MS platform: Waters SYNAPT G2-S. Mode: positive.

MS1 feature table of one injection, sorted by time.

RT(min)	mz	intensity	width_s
0.30	357.8395	4.7e2	24
0.30	220.9287	1.9e2	20
0.51	161.0953	2.1e2	20
0.85	142.9483	2.0e3	13
0.91	258.9791	1.4e3	15
0.91	657.1210	1.3e3	12
0.91	184.9794	1.0e3	12
0.91	226.0454	7.4e2	12
0.91	195.0031	5.8e2	16
0.91	199.1799	3.2e2	68
0.91	396.0343	2.5e2	16
0.98	131.9296	1.7e3	15
0.98	135.0028	1.2e3	20
0.98	132.9869	1.1e3	20
0.98	133.9284	8.6e2	20
0.98	133.0320	5.4e2	15
0.98	179.9497	4.5e2	20
0.98	427.0869	3.9e2	20
0.98	321.9165	2.4e2	25
1.04	291.9863	2.0e3	16
1.04	193.9297	2.0e3	43
1.04	110.9757	1.6e3	20
1.04	326.0555	1.5e3	15
1.04	146.0271	1.5e3	20
1.04	226.9623	1.4e3	12
1.04	299.9313	1.4e3	16
1.04	263.9556	1.4e3	12
1.04	432.0100	1.3e3	20
1.04	153.9114	1.3e3	28
1.04	179.0486	1.2e3	28
1.04	223.9380	1.2e3	20
1.04	199.9605	1.1e3	20
1.04	194.9373	9.8e2	25
1.04	195.9298	8.0e2	40
1.04	154.9662	7.5e2	43
1.04	231.0423	7.2e2	16
1.04	556.1335	6.6e2	20
1.04	298.0507	6.2e2	16
1.04	100.9910	6.2e2	33
1.04	174.9912	5.7e2	15
1.04	177.9571	5.1e2	23
1.04	245.0581	4.5e2	15
1.10	165.0545	2.0e3	15
1.10	119.0492	1.9e3	15
1.10	145.9661	1.8e3	20
1.10	393.9815	1.7e3	15
1.10	147.0435	1.7e3	15
1.10	131.9502	1.4e3	28
1.10	101.9764	1.3e3	25
1.10	269.5669	1.3e3	20
1.10	161.0921	1.2e3	32
1.10	614.1556	1.2e3	20
1.10	182.0808	1.1e3	23
1.10	538.1225	1.1e3	15
1.10	409.0822	1.1e3	15
1.10	242.5612	9.6e2	15
1.10	242.9819	9.6e2	25
1.10	360.9999	9.1e2	15
1.10	155.9504	8.9e2	25
1.10	248.1482	7.4e2	23
1.10	368.0930	7.1e2	33
1.10	219.9655	6.6e2	20
1.10	211.9440	5.7e2	15
1.10	227.9366	5.5e2	28
1.10	243.0428	4.6e2	20
1.10	230.9812	4.3e2	15
1.10	177.0335	3.8e2	15
1.10	328.9614	3.1e2	32
1.10	152.9042	2.7e2	43
1.10	153.0407	1.9e2	20
1.10	277.9149	1.8e2	28
1.18	123.0553	1.9e3	16
1.18	204.0434	1.1e3	25
1.18	251.9385	6.7e2	32
1.18	197.9013	5.7e2	48
1.18	113.0342	4.5e2	20
1.18	323.9207	4.4e2	20
1.18	113.9396	3.7e2	40
1.18	258.8998	3.3e2	36
1.18	166.9587	3.3e2	36
1.18	175.9188	3.1e2	43
1.18	149.0246	2.9e2	36
1.18	278.5720	2.9e2	28
1.18	270.0545	2.8e2	25
1.18	270.8980	2.8e2	28
1.18	144.9819	2.5e2	48
1.18	275.8755	2.0e2	43
1.24	247.8842	6.8e2	48
1.24	231.0107	4.9e2	35
1.24	213.8879	4.1e2	32
1.24	199.9417	3.9e2	21
1.24	156.9602	3.7e2	48
1.24	137.9641	2.9e2	56
1.24	261.8973	2.5e2	48
1.24	131.9628	1.7e2	36
1.32	267.9325	1.6e3	12
1.32	138.9702	9.2e2	16
1.32	254.9564	7.4e2	16
1.32	246.9593	7.0e2	13
1.32	182.0582	4.5e2	73
1.32	141.9712	4.4e2	16
1.32	132.1014	4.1e2	16
1.32	154.9423	2.7e2	23
1.32	223.9433	2.6e2	36
1.37	209.9283	1.8e3	61
1.37	175.9760	1.5e3	23
1.37	117.9348	1.3e3	60
1.37	156.9820	1.1e3	25
1.37	161.9605	1.1e3	16
1.37	149.0196	1.1e3	25
1.37	157.9654	1.1e3	23
1.37	240.9779	9.9e2	16
1.37	113.9764	9.8e2	20
1.37	306.0031	7.4e2	20
1.37	143.9513	7.3e2	20
1.37	169.9070	7.2e2	40
1.37	203.9714	6.6e2	28
1.37	235.9433	6.5e2	23
1.37	124.9912	6.1e2	36
1.37	233.9841	5.1e2	53
1.37	118.9207	5.0e2	35
1.37	189.0065	4.4e2	32
1.37	185.9284	3.0e2	23
1.37	185.9615	2.6e2	28
1.37	127.0385	2.4e2	28
1.37	127.0873	2.0e2	16
1.45	196.9144	7.6e2	25
1.45	149.9066	6.8e2	44
1.45	143.0017	5.1e2	31
1.45	168.9171	3.8e2	48
1.45	173.9296	3.5e2	36
1.45	234.8619	3.1e2	28
1.45	287.9237	2.4e2	23
1.45	201.8645	1.9e2	28
1.51	152.0567	2.0e3	16
1.51	153.0660	1.2e3	12
1.51	218.1382	1.1e3	16
1.51	213.9214	4.6e2	28
1.51	124.9560	4.5e2	63
1.51	215.9718	3.9e2	43
1.51	138.9637	3.8e2	48
1.51	191.9181	2.9e2	20
1.51	196.8861	2.8e2	41
1.51	201.8886	2.8e2	28
1.51	149.9274	2.5e2	36
1.51	168.9258	2.4e2	48
1.57	222.9593	5.0e2	60
1.57	296.9044	3.8e2	36
1.57	192.9304	3.7e2	20
1.57	237.9342	3.1e2	44
1.57	138.9919	2.8e2	31
1.57	140.9922	2.3e2	36
1.57	174.9375	2.1e2	31
1.57	292.8564	1.9e2	16
1.57	143.9815	1.6e2	31
1.65	250.8995	1.9e3	40
1.65	181.9327	1.3e3	65
1.65	179.9169	1.1e3	44
1.65	182.0590	6.0e2	20
1.65	270.9035	5.2e2	28
1.65	263.9040	4.7e2	36
1.65	218.8670	4.2e2	36
1.65	255.8789	3.5e2	40
1.65	101.9646	3.5e2	40
1.65	169.9324	3.4e2	41
1.65	177.9018	3.0e2	36
1.70	193.9167	5.7e2	32
1.70	223.9063	5.3e2	51
1.70	209.9421	5.1e2	53
1.70	250.9547	3.6e2	44
1.70	267.1335	3.4e2	56
1.70	114.9629	3.1e2	28
1.70	262.8579	2.4e2	23
1.70	217.8608	2.3e2	36
1.70	100.9319	2.1e2	33
1.78	194.1176	1.6e3	32
1.78	133.9123	4.8e2	36
1.78	209.9372	4.5e2	63
1.78	275.8905	3.7e2	40
1.78	102.9546	3.6e2	44
1.78	201.8856	3.5e2	33
1.78	116.9506	2.0e2	28
1.78	105.9633	1.6e2	36
1.84	159.0919	2.1e3	16
1.84	142.0651	1.8e3	25
1.84	132.0807	1.7e3	36
1.84	130.0651	1.3e3	16
1.84	115.0545	1.1e3	37
1.84	249.0595	7.4e2	20
1.84	135.9924	5.4e2	72
1.84	266.9138	4.5e2	44
1.84	101.9396	4.0e2	32
1.84	145.1046	2.1e2	21
1.92	117.0573	1.6e3	25
1.92	227.0793	1.1e3	20
2.26	830.7401	2.1e3	20
2.32	213.1094	1.5e3	29
2.32	661.8384	1.1e3	20
2.46	583.2993	1.6e3	32
2.52	283.1145	5.3e2	29
2.60	237.9358	3.4e2	40
2.60	214.9153	3.3e2	40
2.65	574.2214	1.1e3	32
2.65	563.2296	5.2e2	25
2.65	112.9668	4.3e2	112
2.79	590.1847	8.5e2	20
2.79	582.2055	4.7e2	33
2.87	589.6887	5.4e2	20
2.87	197.9133	4.8e2	45
2.87	279.8646	4.0e2	23
2.87	185.9262	3.1e2	32
2.93	782.7820	6.3e2	61
2.93	585.2109	5.7e2	33
2.93	251.1253	2.6e2	20
2.93	385.8399	2.4e2	23
2.99	303.1769	1.4e3	15
2.99	177.9016	3.9e2	97
2.99	192.9293	3.0e2	36
2.99	136.0615	2.9e2	20
2.99	113.9401	2.1e2	73
3.07	833.7559	4.4e2	36
3.07	458.8996	3.6e2	68
3.12	731.0348	8.9e2	21
3.12	138.9637	5.7e2	52
3.12	730.8697	3.8e2	21
3.12	275.8870	2.0e2	32
3.20	657.3368	8.7e2	28
3.20	138.9893	6.8e2	150
3.20	140.9953	4.6e2	61
3.20	849.3390	4.5e2	36
3.20	161.0955	4.3e2	43
3.20	310.9376	3.9e2	132
3.20	125.9720	2.4e2	32
3.20	119.0890	2.0e2	23
3.20	221.1142	1.9e2	51
3.26	780.5945	2.0e3	12
3.26	347.2034	1.5e3	16
3.26	120.0809	1.4e3	16
3.26	125.9862	8.2e2	229
3.26	357.8408	5.1e2	68
3.26	197.9066	3.5e2	56
3.26	833.2415	3.4e2	32
3.34	135.9923	6.4e2	197
3.34	219.8975	3.1e2	43
3.40	271.1515	9.9e2	15
3.40	837.7252	3.8e2	15
3.40	178.1226	2.4e2	36
3.46	135.0442	1.5e3	20
3.46	137.9641	5.4e2	28
3.46	282.2222	5.0e2	25
3.46	108.9616	2.7e2	164
3.46	273.8891	2.6e2	108
3.46	169.9058	2.3e2	40
3.54	184.8852	1.5e3	124
3.54	270.9069	5.6e2	76
3.54	234.8615	2.7e2	43
3.54	130.0078	2.0e2	43
3.59	391.2287	9.9e2	21
3.59	301.0729	5.2e2	84
3.59	797.7410	3.5e2	32
3.59	270.8891	2.7e2	25
3.67	243.1205	1.1e3	16
3.67	149.9067	6.6e2	116
3.67	169.9325	4.8e2	51
3.67	179.9899	3.6e2	141
3.67	168.9172	3.3e2	124
3.67	101.9644	2.9e2	63
3.67	216.9347	2.4e2	20
3.67	218.8679	2.1e2	60
3.73	290.8579	1.5e3	197
3.73	279.8653	5.6e2	44
3.73	250.9545	3.2e2	104
3.73	109.9690	2.8e2	49
3.73	308.8669	1.9e2	28
3.81	172.9768	8.1e2	225
3.81	223.9068	7.5e2	192
3.81	266.9142	4.9e2	109
3.81	775.7289	3.6e2	44
3.81	215.1275	3.5e2	53
3.81	174.1282	2.8e2	64
3.81	177.9576	2.3e2	44
3.81	126.9594	2.2e2	28
3.81	145.9295	2.2e2	48
3.87	140.9918	4.5e2	40
3.87	116.9746	4.4e2	92
3.87	772.2948	3.1e2	35
3.87	339.8313	3.0e2	43
3.87	230.8897	2.7e2	53
3.87	251.9085	2.4e2	51
3.87	714.5303	1.9e2	36
3.92	158.9615	1.7e3	202
3.92	512.5751	1.6e3	20
3.92	209.9404	1.0e3	20
3.92	193.1309	4.8e2	76
3.92	173.9297	3.6e2	64
3.92	110.9756	2.6e2	44
3.92	185.8883	2.2e2	53
3.92	153.9117	1.8e2	28
4.00	435.2544	9.8e2	20
4.00	270.9047	5.9e2	23
4.00	623.8343	5.7e2	20
4.00	197.9195	4.6e2	28
4.00	288.8616	3.3e2	100
4.00	177.9486	2.7e2	25
4.00	206.9477	2.6e2	44
4.00	130.0493	2.4e2	43
4.00	149.9272	2.0e2	44
4.06	114.9711	1.2e3	200
4.06	111.9683	5.6e2	197
4.06	215.8892	4.5e2	129
4.06	133.9118	4.2e2	40
4.06	192.9315	3.3e2	53
4.06	261.1308	2.3e2	69
4.06	134.9419	1.7e2	40
4.06	174.9361	1.7e2	25
4.14	718.3729	1.7e3	16
4.14	718.1241	1.0e3	12
4.14	579.0911	9.6e2	16
4.14	102.0132	7.3e2	217
4.14	301.0760	4.4e2	68
4.14	665.0574	3.5e2	56
4.14	220.9326	3.1e2	68
4.14	195.9309	2.9e2	44
4.14	331.8846	2.9e2	121
4.20	740.8631	1.1e3	20
4.20	740.7059	6.8e2	28
4.20	270.9065	6.3e2	16
4.20	246.8939	4.8e2	124
4.20	458.8975	2.5e2	48
4.20	193.9497	2.2e2	107
4.20	389.8130	1.8e2	44
4.28	549.1816	1.4e3	12
4.28	156.8902	1.1e3	209
4.28	241.8846	4.8e2	44
4.28	213.8884	4.3e2	100
4.28	307.0826	3.8e2	84
4.28	262.8567	2.8e2	68
4.28	313.8827	1.7e2	60
4.33	194.1178	9.7e2	112
4.33	207.9843	4.7e2	36
4.33	833.2462	4.6e2	101
4.39	277.1010	1.7e3	20
4.39	271.0844	1.0e3	25
4.39	289.0556	6.5e2	16
4.39	361.2182	6.2e2	20
4.39	150.9156	4.4e2	53
4.39	837.7291	3.5e2	25
4.39	190.9529	1.9e2	61
4.47	141.9712	1.9e3	20
4.47	257.1354	1.3e3	20
4.47	118.0650	9.7e2	25
4.47	771.2811	8.0e2	16
4.53	192.9384	3.2e2	64
4.53	381.0767	3.0e2	88
4.53	348.0700	1.9e2	25
4.61	288.9182	4.8e2	23
4.61	771.7968	4.8e2	64
4.61	479.2786	4.5e2	32
4.61	216.9335	2.1e2	40
4.67	141.9588	1.4e3	84
4.67	157.0845	1.0e3	16
4.67	150.9138	6.0e2	28
4.67	365.1087	4.4e2	23
4.67	837.7191	4.1e2	88
4.67	114.9640	4.0e2	56
4.67	219.9288	4.0e2	76
4.67	185.9273	3.3e2	56
4.67	210.9310	2.0e2	33
4.74	286.9203	1.2e3	172
4.74	690.6562	8.0e2	15
4.74	124.9557	5.0e2	59
4.74	196.8876	4.0e2	28
4.74	830.7395	3.8e2	36
4.74	130.0081	2.6e2	56
4.74	133.9746	1.5e2	28
4.80	236.9385	2.0e3	84
4.80	291.8589	5.2e2	53
4.80	251.9002	4.2e2	112
4.80	217.8603	3.9e2	48
4.80	215.8884	3.8e2	64
4.80	169.9337	3.4e2	43
4.80	152.9219	3.1e2	140
4.80	285.8818	3.0e2	100
4.80	234.8643	2.6e2	20
4.80	262.8592	2.4e2	56
4.80	110.0090	2.3e2	28
4.80	334.8225	2.2e2	25
4.80	168.9246	2.2e2	31
4.86	138.9899	7.4e2	81
4.86	166.9593	4.8e2	41
4.86	263.9032	4.3e2	51
4.86	143.9590	3.4e2	64
4.86	239.9570	2.7e2	48
4.86	125.9637	2.1e2	48
4.86	126.9594	1.9e2	33
4.86	149.9279	1.7e2	36
4.94	227.8831	6.4e2	23
4.94	177.1265	4.5e2	48
4.94	279.8639	4.2e2	77
4.94	111.9696	4.1e2	31
